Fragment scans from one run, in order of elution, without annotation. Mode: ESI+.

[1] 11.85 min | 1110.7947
peakList = [
    (226.955, 98),
    (430.917, 36),
    (495.297, 31),
    (566.899, 38),
    (619.525, 47),
    (702.863, 100),
    (736.836, 32),
    (838.849, 32),
    (989.239, 37),
    (1107.309, 44)
]

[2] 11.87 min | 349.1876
peakList = [
    (230.060, 16),
    (261.131, 13),
    (275.205, 5),
    (291.155, 18),
    (324.149, 24),
    (330.316, 12),
    (349.187, 100)
]

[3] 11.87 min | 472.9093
peakList = [
    (135.005, 21),
    (141.062, 15),
    (158.963, 18),
    (200.955, 100),
    (265.963, 25),
    (266.961, 16),
    (270.988, 23),
    (301.215, 17),
    (470.342, 15),
    (471.354, 15)
]

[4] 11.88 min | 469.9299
peakList = [
    (129.988, 100),
    (137.058, 19),
    (158.965, 32),
    (165.055, 19),
    (200.949, 15),
    (223.086, 20),
    (286.030, 16),
    (296.330, 18),
    (340.885, 17),
    (380.427, 17)
]

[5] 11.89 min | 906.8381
peakList = [
    (135.001, 22),
    (158.964, 27),
    (226.950, 71),
    (294.942, 28),
    (362.933, 95),
    (363.945, 23),
    (430.918, 100),
    (498.913, 86),
    (566.890, 25),
    (835.652, 28)
]

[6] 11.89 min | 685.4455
peakList = [
    (158.966, 43),
    (226.954, 53),
    (242.928, 24),
    (277.117, 30),
    (366.912, 30),
    (542.802, 25),
    (615.502, 33),
    (617.512, 48),
    (619.532, 57),
    (685.442, 100)
]

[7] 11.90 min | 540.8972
peakList = [
    (90.977, 21),
    (135.004, 23),
    (200.954, 100),
    (202.993, 21),
    (203.064, 21),
    (226.949, 40),
    (229.017, 20),
    (266.263, 21),
    (298.912, 22),
    (408.901, 19)
]

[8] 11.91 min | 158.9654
peakList = [
    (130.069, 52),
    (131.065, 41),
    (133.901, 5),
    (144.085, 55),
    (145.078, 53),
    (146.085, 100)
]

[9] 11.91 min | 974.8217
peakList = [
    (226.958, 35),
    (294.945, 24),
    (362.928, 37),
    (430.915, 100),
    (498.905, 33),
    (566.895, 43),
    (634.878, 35),
    (702.864, 32),
    (756.544, 18),
    (971.802, 17)
]

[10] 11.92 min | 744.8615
peakList = [
    (158.963, 57),
    (184.073, 58),
    (226.952, 77),
    (265.967, 46),
    (294.942, 45),
    (362.926, 46),
    (404.924, 100),
    (472.903, 73),
    (540.897, 57),
    (605.552, 68)
]

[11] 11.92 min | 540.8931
peakList = [
    (129.987, 30),
    (135.005, 36),
    (158.962, 16),
    (200.954, 100),
    (203.067, 17),
    (226.949, 32),
    (227.057, 15),
    (336.930, 21),
    (538.588, 18),
    (539.122, 17)
]

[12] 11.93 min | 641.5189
peakList = [
    (158.964, 61),
    (224.128, 23),
    (226.951, 42),
    (242.919, 24),
    (244.987, 32),
    (265.870, 27),
    (334.856, 27),
    (530.878, 24),
    (598.846, 25),
    (641.515, 100)
]

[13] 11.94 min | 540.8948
peakList = [
    (135.004, 40),
    (158.964, 16),
    (200.955, 100),
    (226.950, 21),
    (230.933, 19),
    (283.287, 26),
    (336.928, 23),
    (359.060, 16),
    (538.608, 18),
    (539.349, 19)
]

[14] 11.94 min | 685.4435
peakList = [
    (90.977, 26),
    (150.129, 22),
    (226.954, 55),
    (249.122, 22),
    (273.149, 22),
    (378.934, 20),
    (615.512, 24),
    (619.535, 35),
    (620.532, 27),
    (685.446, 100)
]

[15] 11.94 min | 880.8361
peakList = [
    (226.957, 80),
    (336.932, 65),
    (401.941, 50),
    (469.933, 44),
    (472.903, 47),
    (474.937, 82),
    (498.905, 49),
    (540.901, 67),
    (541.899, 100),
    (810.600, 72)
]

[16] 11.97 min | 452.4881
peakList = [
    (102.093, 14),
    (130.126, 17),
    (173.095, 14),
    (204.044, 13),
    (242.278, 13),
    (243.127, 18),
    (370.179, 13),
    (385.180, 13),
    (450.135, 14),
    (452.488, 100)
]

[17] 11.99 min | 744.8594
peakList = [
    (226.951, 100),
    (265.965, 35),
    (336.928, 51),
    (401.946, 35),
    (404.921, 69),
    (430.916, 46),
    (469.934, 35),
    (472.909, 59),
    (474.942, 31),
    (540.891, 40)
]

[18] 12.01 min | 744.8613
peakList = [
    (184.076, 39),
    (226.954, 55),
    (336.930, 100),
    (401.937, 41),
    (404.922, 36),
    (469.938, 38),
    (472.913, 58),
    (540.900, 53),
    (605.559, 34),
    (702.862, 34)
]

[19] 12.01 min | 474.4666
peakList = [
    (109.067, 37),
    (135.005, 89),
    (136.007, 34),
    (158.971, 100),
    (164.935, 32),
    (200.953, 95),
    (249.163, 39),
    (271.002, 44),
    (277.134, 33),
    (454.822, 33)
]

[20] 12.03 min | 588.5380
peakList = [
    (158.964, 24),
    (226.955, 29),
    (289.914, 15),
    (315.207, 11),
    (373.960, 12),
    (477.216, 12),
    (544.789, 11),
    (568.039, 12),
    (585.378, 12),
    (588.534, 100)
]

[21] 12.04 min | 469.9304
peakList = [
    (76.937, 49),
    (129.988, 100),
    (150.129, 45),
    (158.965, 42),
    (160.969, 55),
    (197.976, 41),
    (200.957, 41),
    (304.974, 41),
    (372.887, 41),
    (451.289, 41)
]

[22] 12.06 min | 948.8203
peakList = [
    (226.956, 100),
    (294.937, 38),
    (430.918, 35),
    (472.891, 52),
    (498.907, 50),
    (676.872, 49),
    (744.859, 47),
    (782.580, 36),
    (809.585, 46),
    (809.852, 45)
]

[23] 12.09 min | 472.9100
peakList = [
    (133.016, 35),
    (134.018, 38),
    (135.005, 56),
    (146.980, 33),
    (158.965, 56),
    (200.957, 100),
    (223.095, 35),
    (270.976, 31),
    (299.135, 37),
    (471.336, 62)
]

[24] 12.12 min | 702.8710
peakList = [
    (158.965, 11),
    (184.079, 6),
    (226.953, 100),
    (228.956, 4),
    (259.913, 4),
    (294.938, 16),
    (362.930, 26),
    (430.923, 11),
    (464.336, 4),
    (498.907, 5)
]

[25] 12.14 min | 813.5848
peakList = [
    (150.129, 100),
    (151.136, 15),
    (184.075, 21),
    (200.954, 18),
    (226.954, 40),
    (270.980, 15),
    (336.936, 30),
    (362.934, 19),
    (472.898, 21),
    (751.541, 15)
]

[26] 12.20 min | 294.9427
peakList = [
    (90.978, 100),
    (158.965, 76),
    (159.968, 24),
    (179.079, 37),
    (223.991, 38),
    (264.150, 32),
    (265.156, 24)
]

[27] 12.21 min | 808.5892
peakList = [
    (150.129, 100),
    (226.953, 80),
    (265.967, 36),
    (401.945, 32),
    (430.913, 30),
    (469.929, 31),
    (498.896, 45),
    (537.926, 39),
    (566.912, 28),
    (808.585, 90)
]

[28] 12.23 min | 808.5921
peakList = [
    (150.130, 43),
    (158.964, 58),
    (184.072, 54),
    (226.954, 100),
    (265.966, 67),
    (566.906, 43),
    (603.550, 37),
    (624.847, 45),
    (751.519, 45),
    (808.584, 83)
]

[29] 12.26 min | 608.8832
peakList = [
    (132.988, 15),
    (135.004, 28),
    (158.963, 28),
    (200.957, 100),
    (226.951, 36),
    (249.175, 17),
    (282.318, 38),
    (283.325, 22),
    (336.930, 20),
    (576.896, 21)
]

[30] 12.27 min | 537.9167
peakList = [
    (129.988, 36),
    (135.009, 16),
    (158.965, 25),
    (197.971, 18),
    (198.959, 18),
    (200.953, 100),
    (226.952, 29),
    (286.889, 15),
    (367.179, 14),
    (534.594, 15)
]

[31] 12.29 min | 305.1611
peakList = [
    (91.056, 39),
    (92.062, 27),
    (189.055, 30),
    (212.239, 50),
    (228.126, 22),
    (261.147, 35),
    (261.185, 43),
    (305.160, 100)
]

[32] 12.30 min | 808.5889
peakList = [
    (150.128, 98),
    (184.079, 45),
    (226.957, 100),
    (265.965, 65),
    (362.928, 61),
    (401.945, 40),
    (430.919, 69),
    (469.928, 41),
    (626.539, 43),
    (749.512, 47)
]

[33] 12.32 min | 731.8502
peakList = [
    (121.102, 20),
    (184.076, 100),
    (200.952, 17),
    (216.921, 16),
    (226.954, 29),
    (227.963, 19),
    (327.083, 17),
    (336.930, 17),
    (392.303, 19),
    (418.303, 19)
]

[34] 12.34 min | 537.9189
peakList = [
    (107.966, 25),
    (129.989, 100),
    (158.965, 54),
    (197.980, 44),
    (200.951, 93),
    (226.953, 96),
    (294.220, 26),
    (299.311, 23),
    (326.051, 24),
    (333.899, 23)
]

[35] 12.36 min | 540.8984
peakList = [
    (90.974, 23),
    (129.988, 38),
    (134.020, 25),
    (135.004, 49),
    (158.964, 28),
    (197.975, 40),
    (200.954, 100),
    (226.951, 58),
    (283.293, 23),
    (310.929, 28)
]

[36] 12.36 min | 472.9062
peakList = [
    (130.985, 32),
    (200.954, 100),
    (208.132, 26),
    (209.081, 27),
    (265.969, 37),
    (270.977, 57),
    (293.002, 27),
    (336.939, 46),
    (466.856, 29),
    (471.333, 49)
]

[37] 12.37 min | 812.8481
peakList = [
    (150.129, 100),
    (151.132, 23),
    (158.965, 13),
    (226.957, 27),
    (469.927, 12),
    (502.882, 12),
    (537.924, 12),
    (540.891, 21),
    (809.597, 12),
    (810.601, 29)
]

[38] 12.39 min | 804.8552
peakList = [
    (226.956, 100),
    (362.935, 56),
    (414.336, 53),
    (430.920, 58),
    (601.840, 48),
    (620.823, 48),
    (670.624, 77),
    (749.526, 52),
    (770.869, 52),
    (802.595, 66)
]

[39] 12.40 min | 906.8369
peakList = [
    (226.954, 65),
    (294.941, 28),
    (362.930, 100),
    (363.938, 24),
    (430.921, 78),
    (486.978, 17),
    (498.906, 58),
    (566.901, 61),
    (634.869, 23),
    (770.498, 17)
]

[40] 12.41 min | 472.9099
peakList = [
    (116.055, 51),
    (132.968, 43),
    (135.005, 100),
    (165.165, 42),
    (179.972, 38),
    (200.955, 70),
    (209.078, 53),
    (226.961, 37),
    (471.330, 66),
    (471.408, 40)
]

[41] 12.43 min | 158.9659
peakList = [
    (118.056, 26),
    (121.971, 42),
    (145.080, 100),
    (146.082, 29),
    (146.110, 25)
]

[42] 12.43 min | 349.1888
peakList = [
    (184.075, 100),
    (207.065, 27),
    (247.131, 49),
    (274.183, 86),
    (347.164, 92)
]

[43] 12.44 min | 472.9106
peakList = [
    (122.991, 21),
    (129.989, 46),
    (131.994, 20),
    (135.002, 28),
    (158.971, 24),
    (200.953, 100),
    (226.961, 33),
    (270.977, 26),
    (363.099, 20),
    (471.330, 31)
]

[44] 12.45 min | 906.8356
peakList = [
    (226.955, 81),
    (227.958, 18),
    (362.931, 68),
    (430.920, 100),
    (431.918, 20),
    (498.911, 67),
    (566.899, 30),
    (567.896, 35),
    (770.493, 19),
    (782.597, 20)
]

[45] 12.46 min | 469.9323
peakList = [
    (123.044, 49),
    (129.989, 100),
    (132.995, 33),
    (137.019, 33),
    (163.942, 34),
    (197.981, 42),
    (200.964, 52),
    (266.965, 33),
    (271.123, 45),
    (333.201, 33)
]

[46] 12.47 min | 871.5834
peakList = [
    (158.961, 19),
    (226.954, 68),
    (270.979, 22),
    (362.933, 27),
    (430.909, 19),
    (533.252, 29),
    (592.276, 31),
    (593.283, 15),
    (594.280, 14),
    (871.583, 100)
]

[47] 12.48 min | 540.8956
peakList = [
    (129.990, 38),
    (135.005, 58),
    (158.966, 33),
    (197.973, 38),
    (200.955, 100),
    (202.956, 53),
    (226.953, 33),
    (254.294, 34),
    (492.554, 42),
    (538.606, 65)
]

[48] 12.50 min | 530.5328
peakList = [
    (186.127, 30),
    (217.125, 38),
    (226.953, 99),
    (227.952, 39),
    (239.969, 30),
    (289.111, 31),
    (313.334, 36),
    (347.212, 32),
    (496.830, 35),
    (530.530, 100)
]

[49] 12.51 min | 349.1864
peakList = [
    (221.114, 4),
    (251.124, 20),
    (287.149, 14),
    (349.191, 100)
]

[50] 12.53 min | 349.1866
peakList = [
    (121.043, 23),
    (123.082, 18),
    (221.120, 24),
    (230.063, 29),
    (347.309, 5),
    (349.189, 100)
]

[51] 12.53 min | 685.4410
peakList = [
    (137.119, 29),
    (158.965, 47),
    (159.966, 27),
    (216.929, 29),
    (226.952, 74),
    (285.004, 33),
    (353.021, 28),
    (430.942, 30),
    (650.420, 34),
    (685.435, 100)
]

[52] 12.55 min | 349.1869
peakList = [
    (200.024, 20),
    (306.174, 24),
    (318.210, 23),
    (349.188, 100)
]

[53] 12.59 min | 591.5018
peakList = [
    (129.989, 89),
    (135.007, 92),
    (163.942, 75),
    (200.959, 81),
    (234.906, 100),
    (235.135, 97),
    (249.933, 77),
    (270.099, 89),
    (322.085, 91),
    (588.932, 94)
]

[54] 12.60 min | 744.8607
peakList = [
    (184.074, 38),
    (200.955, 100),
    (226.956, 80),
    (265.965, 29),
    (270.979, 26),
    (336.929, 72),
    (362.924, 47),
    (404.920, 46),
    (430.916, 31),
    (472.907, 30)
]

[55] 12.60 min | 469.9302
peakList = [
    (90.981, 31),
    (129.988, 100),
    (158.967, 77),
    (172.117, 58),
    (197.975, 31),
    (200.952, 25),
    (221.973, 33),
    (237.110, 25),
    (329.170, 48),
    (403.242, 30)
]

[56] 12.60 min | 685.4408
peakList = [
    (158.962, 24),
    (200.950, 28),
    (226.954, 58),
    (270.974, 22),
    (369.900, 24),
    (492.850, 23),
    (617.516, 44),
    (618.505, 23),
    (683.611, 23),
    (685.441, 100)
]

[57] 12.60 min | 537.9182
peakList = [
    (129.989, 100),
    (158.970, 94),
    (162.940, 34),
    (167.068, 34),
    (200.951, 66),
    (226.954, 81),
    (245.130, 29),
    (265.971, 35),
    (282.279, 32),
    (535.454, 51)
]

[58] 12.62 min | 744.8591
peakList = [
    (200.957, 44),
    (226.953, 100),
    (294.944, 74),
    (362.932, 69),
    (401.943, 54),
    (404.917, 71),
    (472.905, 47),
    (474.948, 71),
    (540.898, 53),
    (608.873, 55)
]

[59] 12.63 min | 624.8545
peakList = [
    (200.958, 34),
    (216.922, 73),
    (226.953, 100),
    (282.316, 28),
    (294.949, 26),
    (329.167, 28),
    (366.910, 39),
    (424.898, 26),
    (472.913, 47),
    (553.327, 28)
]

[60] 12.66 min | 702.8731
peakList = [
    (158.966, 13),
    (184.073, 10),
    (226.954, 100),
    (227.955, 13),
    (274.147, 4),
    (278.949, 4),
    (294.943, 9),
    (362.929, 35),
    (406.943, 4),
    (430.914, 9)
]

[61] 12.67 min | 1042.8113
peakList = [
    (226.951, 100),
    (282.969, 25),
    (362.934, 40),
    (401.948, 26),
    (430.923, 28),
    (498.910, 29),
    (566.904, 53),
    (634.882, 70),
    (702.884, 55),
    (838.852, 34)
]

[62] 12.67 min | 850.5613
peakList = [
    (156.080, 33),
    (158.965, 47),
    (190.145, 33),
    (200.951, 33),
    (226.952, 85),
    (362.931, 51),
    (782.569, 100),
    (783.579, 58),
    (784.593, 42),
    (786.527, 33)
]

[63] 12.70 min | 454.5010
peakList = [
    (132.984, 17),
    (135.006, 19),
    (162.937, 16),
    (184.975, 19),
    (202.209, 18),
    (226.251, 29),
    (257.263, 19),
    (259.294, 17),
    (436.500, 20),
    (454.502, 100)
]

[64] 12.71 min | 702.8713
peakList = [
    (158.965, 10),
    (184.075, 6),
    (226.953, 100),
    (228.962, 4),
    (265.965, 6),
    (294.943, 13),
    (362.930, 29),
    (363.934, 7),
    (430.918, 14),
    (431.919, 4)
]

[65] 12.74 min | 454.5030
peakList = [
    (195.101, 21),
    (202.223, 32),
    (204.960, 20),
    (212.246, 20),
    (226.251, 19),
    (254.286, 33),
    (269.301, 21),
    (282.319, 21),
    (437.499, 19),
    (454.503, 100)
]

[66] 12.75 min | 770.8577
peakList = [
    (158.964, 12),
    (164.011, 15),
    (183.091, 9),
    (184.075, 12),
    (226.954, 100),
    (294.947, 12),
    (362.929, 79),
    (363.936, 9),
    (430.920, 44),
    (431.931, 11)
]

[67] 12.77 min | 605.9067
peakList = [
    (156.937, 21),
    (181.087, 17),
    (200.953, 93),
    (226.954, 36),
    (265.969, 100),
    (282.322, 41),
    (310.350, 19),
    (436.891, 18),
    (469.186, 17),
    (470.843, 18)
]

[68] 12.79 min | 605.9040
peakList = [
    (95.086, 21),
    (129.989, 38),
    (158.960, 38),
    (194.082, 23),
    (200.956, 100),
    (226.956, 68),
    (265.968, 47),
    (284.303, 36),
    (336.935, 25),
    (603.423, 40)
]

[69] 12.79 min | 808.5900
peakList = [
    (146.984, 66),
    (150.131, 48),
    (184.075, 76),
    (226.952, 100),
    (265.969, 91),
    (401.941, 49),
    (404.923, 44),
    (430.920, 52),
    (469.930, 60),
    (749.513, 53)
]

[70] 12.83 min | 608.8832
peakList = [
    (135.006, 25),
    (151.137, 14),
    (200.955, 100),
    (226.953, 64),
    (255.294, 14),
    (265.968, 18),
    (270.981, 23),
    (336.925, 18),
    (411.202, 15),
    (520.585, 15)
]

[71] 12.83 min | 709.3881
peakList = [
    (184.074, 50),
    (226.952, 100),
    (336.923, 33),
    (368.997, 28),
    (571.512, 28),
    (634.916, 33),
    (643.532, 65),
    (644.592, 30),
    (650.872, 28),
    (709.383, 80)
]

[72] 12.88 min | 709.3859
peakList = [
    (226.955, 100),
    (294.968, 32),
    (352.897, 37),
    (361.266, 31),
    (362.930, 57),
    (381.309, 36),
    (404.904, 39),
    (643.534, 69),
    (644.536, 32),
    (669.438, 33)
]

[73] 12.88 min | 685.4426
peakList = [
    (150.126, 33),
    (158.964, 52),
    (226.953, 47),
    (310.929, 44),
    (347.168, 34),
    (469.928, 34),
    (617.518, 86),
    (682.419, 38),
    (683.430, 42),
    (685.438, 100)
]

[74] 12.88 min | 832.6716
peakList = [
    (158.969, 52),
    (226.954, 99),
    (243.944, 34),
    (311.016, 34),
    (362.936, 65),
    (420.916, 39),
    (430.920, 40),
    (498.909, 44),
    (766.587, 38),
    (832.667, 100)
]

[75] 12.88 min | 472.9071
peakList = [
    (129.990, 43),
    (135.004, 100),
    (136.007, 31),
    (158.963, 38),
    (200.955, 96),
    (226.958, 54),
    (228.902, 31),
    (332.885, 44),
    (417.363, 40),
    (433.325, 30)
]

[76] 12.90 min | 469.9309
peakList = [
    (129.990, 100),
    (134.021, 38),
    (135.002, 36),
    (158.961, 35),
    (197.977, 35),
    (200.955, 67),
    (265.111, 39),
    (277.147, 41),
    (287.196, 32),
    (424.230, 36)
]

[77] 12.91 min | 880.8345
peakList = [
    (216.931, 44),
    (226.954, 45),
    (294.934, 34),
    (404.926, 28),
    (430.909, 38),
    (540.896, 57),
    (605.911, 41),
    (606.894, 30),
    (608.891, 100),
    (676.855, 47)
]

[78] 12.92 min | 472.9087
peakList = [
    (129.985, 50),
    (132.991, 27),
    (135.003, 100),
    (197.973, 27),
    (207.105, 30),
    (244.983, 32),
    (262.899, 25),
    (334.132, 21),
    (402.847, 23),
    (471.323, 19)
]

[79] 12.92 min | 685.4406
peakList = [
    (146.987, 27),
    (226.954, 100),
    (242.936, 31),
    (362.929, 29),
    (362.959, 28),
    (617.516, 54),
    (618.524, 32),
    (619.535, 29),
    (683.440, 41),
    (685.443, 52)
]

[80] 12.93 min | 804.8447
peakList = [
    (157.022, 29),
    (226.953, 100),
    (294.941, 31),
    (354.084, 27),
    (362.941, 51),
    (405.063, 32),
    (430.919, 89),
    (600.893, 40),
    (672.805, 38),
    (802.678, 31)
]

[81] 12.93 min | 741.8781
peakList = [
    (135.002, 41),
    (200.955, 100),
    (226.954, 45),
    (265.965, 52),
    (336.932, 79),
    (362.932, 78),
    (401.945, 54),
    (404.919, 44),
    (420.904, 30),
    (430.919, 38)
]

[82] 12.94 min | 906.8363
peakList = [
    (226.951, 69),
    (294.944, 41),
    (362.932, 68),
    (430.916, 100),
    (498.906, 32),
    (500.922, 20),
    (506.835, 13),
    (566.895, 34),
    (634.874, 20),
    (782.575, 17)
]

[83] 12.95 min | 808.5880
peakList = [
    (150.131, 60),
    (184.080, 52),
    (226.955, 58),
    (294.941, 42),
    (362.929, 82),
    (430.926, 60),
    (469.913, 51),
    (537.918, 67),
    (608.885, 67),
    (808.590, 100)
]

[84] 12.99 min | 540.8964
peakList = [
    (135.005, 23),
    (198.983, 14),
    (200.955, 100),
    (201.954, 13),
    (226.950, 35),
    (265.963, 22),
    (286.306, 13),
    (538.591, 28),
    (539.011, 22),
    (539.344, 13)
]

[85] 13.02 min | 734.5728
peakList = [
    (158.965, 54),
    (184.077, 97),
    (226.954, 89),
    (227.955, 22),
    (294.941, 36),
    (362.924, 32),
    (430.929, 31),
    (462.879, 26),
    (531.066, 24),
    (734.571, 100)
]

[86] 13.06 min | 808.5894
peakList = [
    (146.982, 51),
    (150.128, 43),
    (158.971, 54),
    (184.075, 53),
    (226.955, 100),
    (430.926, 43),
    (472.910, 48),
    (749.513, 56),
    (751.542, 40),
    (808.591, 62)
]

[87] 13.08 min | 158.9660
peakList = [
    (131.061, 48),
    (144.080, 49),
    (145.084, 100),
    (145.155, 31),
    (146.086, 79),
    (146.115, 90)
]

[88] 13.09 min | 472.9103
peakList = [
    (107.964, 63),
    (132.968, 79),
    (135.002, 67),
    (146.985, 81),
    (158.968, 64),
    (173.118, 100),
    (200.952, 95),
    (210.089, 69),
    (405.051, 68),
    (471.319, 69)
]

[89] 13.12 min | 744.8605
peakList = [
    (184.075, 81),
    (226.955, 92),
    (336.931, 89),
    (362.932, 45),
    (401.932, 32),
    (404.922, 52),
    (430.916, 50),
    (472.906, 100),
    (540.888, 64),
    (605.559, 46)
]

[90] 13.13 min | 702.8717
peakList = [
    (158.967, 8),
    (184.075, 9),
    (200.957, 4),
    (226.954, 100),
    (227.954, 6),
    (228.957, 5),
    (294.942, 4),
    (295.943, 3),
    (362.931, 26),
    (430.919, 10)
]

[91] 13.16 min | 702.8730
peakList = [
    (158.965, 14),
    (184.076, 18),
    (200.953, 2),
    (226.954, 100),
    (227.954, 6),
    (294.942, 8),
    (362.930, 34),
    (430.917, 9),
    (498.906, 2),
    (502.893, 2)
]

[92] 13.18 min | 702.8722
peakList = [
    (158.965, 15),
    (184.075, 32),
    (200.954, 4),
    (226.954, 100),
    (227.958, 10),
    (228.958, 5),
    (294.941, 11),
    (296.943, 3),
    (362.930, 33),
    (430.919, 16)
]

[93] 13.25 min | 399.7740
peakList = [
    (194.942, 19),
    (295.197, 21),
    (318.880, 24),
    (321.212, 45),
    (331.217, 46),
    (336.887, 20),
    (339.224, 100),
    (340.228, 31),
    (357.235, 34),
    (358.240, 21)
]

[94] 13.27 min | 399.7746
peakList = [
    (163.016, 27),
    (184.077, 21),
    (262.928, 37),
    (313.206, 54),
    (318.882, 20),
    (321.213, 65),
    (331.219, 32),
    (339.226, 100),
    (340.229, 20),
    (357.237, 67)
]

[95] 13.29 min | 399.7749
peakList = [
    (194.934, 21),
    (295.198, 28),
    (313.209, 26),
    (321.213, 85),
    (331.219, 23),
    (336.889, 25),
    (339.223, 100),
    (340.227, 27),
    (354.896, 21),
    (357.234, 37)
]

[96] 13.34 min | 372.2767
peakList = [
    (222.887, 67),
    (232.937, 100),
    (252.150, 68),
    (304.918, 87),
    (307.942, 77),
    (313.887, 81),
    (319.995, 86),
    (321.908, 85),
    (337.886, 68),
    (359.377, 70)
]

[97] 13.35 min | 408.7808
peakList = [
    (214.920, 37),
    (295.197, 32),
    (297.839, 29),
    (312.841, 29),
    (313.206, 100),
    (331.216, 93),
    (337.202, 47),
    (340.870, 45),
    (359.867, 30),
    (370.885, 38)
]

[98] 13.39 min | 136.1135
peakList = [
    (106.065, 47),
    (112.965, 34),
    (116.947, 39),
    (118.066, 42),
    (118.920, 35),
    (120.082, 52),
    (121.090, 100),
    (124.011, 36),
    (133.982, 47),
    (134.099, 43)
]

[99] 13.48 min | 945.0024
peakList = [
    (550.237, 58),
    (731.196, 100),
    (747.615, 72),
    (794.125, 82),
    (797.364, 57),
    (800.666, 48),
    (831.589, 70),
    (840.646, 57),
    (868.660, 58),
    (886.648, 55)
]

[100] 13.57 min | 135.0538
peakList = [
    (107.076, 24),
    (116.929, 38),
    (117.935, 24),
    (118.926, 20),
    (119.068, 21),
    (120.082, 69),
    (121.088, 100),
    (121.120, 6),
    (123.963, 29),
    (124.075, 26)
]

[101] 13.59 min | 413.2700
peakList = [
    (321.806, 27),
    (332.366, 26),
    (345.231, 28),
    (347.995, 25),
    (352.876, 45),
    (368.884, 62),
    (370.888, 99),
    (371.879, 32),
    (372.882, 42),
    (388.895, 100)
]

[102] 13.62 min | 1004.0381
peakList = [
    (481.771, 31),
    (808.151, 34),
    (824.670, 32),
    (832.599, 17),
    (833.604, 30),
    (869.065, 25),
    (879.811, 20),
    (897.127, 23),
    (944.005, 100),
    (945.008, 40)
]

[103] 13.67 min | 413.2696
peakList = [
    (274.898, 67),
    (293.911, 58),
    (307.342, 47),
    (310.923, 45),
    (318.851, 50),
    (334.863, 100),
    (336.860, 47),
    (352.876, 80),
    (370.889, 63),
    (388.913, 45)
]

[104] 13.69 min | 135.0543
peakList = [
    (88.954, 33),
    (98.960, 34),
    (106.068, 30),
    (106.967, 50),
    (115.969, 36),
    (116.932, 29),
    (121.090, 100),
    (124.974, 55),
    (126.967, 31),
    (130.008, 32)
]

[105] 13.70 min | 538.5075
peakList = [
    (424.481, 31),
    (437.378, 23),
    (442.490, 42),
    (451.497, 32),
    (454.215, 23),
    (474.911, 28),
    (480.489, 55),
    (498.113, 23),
    (498.500, 100),
    (507.503, 55)
]

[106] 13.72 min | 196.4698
peakList = [
    (116.934, 27),
    (126.974, 26),
    (138.955, 45),
    (154.956, 24),
    (156.966, 92),
    (163.970, 26),
    (170.968, 26),
    (174.974, 100),
    (192.005, 28),
    (192.985, 51)
]

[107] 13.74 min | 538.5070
peakList = [
    (388.838, 30),
    (422.473, 30),
    (433.493, 62),
    (442.490, 52),
    (443.312, 30),
    (451.496, 100),
    (498.497, 74),
    (498.609, 32),
    (498.655, 29),
    (507.509, 96)
]

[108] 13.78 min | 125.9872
peakList = [
    (108.045, 100)
]

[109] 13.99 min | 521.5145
peakList = [
    (387.830, 54),
    (388.889, 38),
    (424.501, 45),
    (442.490, 100),
    (444.277, 38),
    (450.486, 38),
    (451.504, 99),
    (459.865, 39),
    (474.807, 42),
    (499.002, 39)
]

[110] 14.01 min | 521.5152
peakList = [
    (183.150, 51),
    (384.159, 57),
    (404.794, 55),
    (424.484, 52),
    (431.980, 51),
    (442.487, 100),
    (451.496, 82),
    (470.312, 57),
    (498.501, 97),
    (507.500, 86)
]

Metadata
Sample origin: Homo sapiens
Mass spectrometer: maXis
Extract: ethyl acetate then methanol
Material: sputum
Method: Bruker maXis qTOF, positive mode, LC-MS/MS
Clinical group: cystic fibrosis
Data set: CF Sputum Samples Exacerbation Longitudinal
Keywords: cystic fibrosis, sputum
Accession: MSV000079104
